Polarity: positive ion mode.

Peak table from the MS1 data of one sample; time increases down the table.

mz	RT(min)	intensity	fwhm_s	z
115.968	0.07	7.1e0	5	-
159.964	0.08	1.0e1	7	-
163.941	0.09	7.6e0	6	-
157.033	0.09	5.1e0	5	-
118.946	0.10	1.1e1	4	-
158.001	0.11	1.6e1	9	-
102.014	0.14	7.7e0	6	-
106.990	0.14	5.1e0	5	-
297.084	0.14	5.1e0	4	-
101.970	0.15	5.1e0	5	-
126.959	0.16	6.1e0	5	-
111.961	0.18	5.2e0	5	-
135.951	0.19	1.1e1	4	-
107.952	0.20	1.2e1	5	-
146.937	0.20	7.1e0	4	-
118.942	0.21	1.0e1	5	-
142.961	0.23	1.3e1	6	-
163.946	0.24	9.1e0	6	-
102.090	0.25	6.1e0	6	-
102.013	0.25	9.2e0	5	-
145.932	0.26	3.2e1	8	-
112.953	0.27	1.3e1	9	-
140.960	0.28	6.6e0	10	-
101.041	0.32	5.1e0	3	-
139.027	0.33	7.1e0	4	-
114.972	0.34	9.2e0	3	-
408.782	0.34	9.1e0	3	-
102.019	0.34	7.1e0	7	-
143.956	0.35	2.3e1	7	-
186.954	0.36	2.8e1	6	-
258.878	0.36	1.3e1	4	-
262.851	0.38	6.1e0	3	-
118.942	0.39	1.6e1	4	-
101.969	0.39	7.1e0	3	-
117.934	0.40	2.8e1	12	-
139.962	0.40	1.5e1	8	-
146.931	0.40	5.1e0	5	-
142.961	0.41	1.3e1	7	-
186.958	0.44	2.6e1	20	-
128.949	0.45	3.5e1	9	-
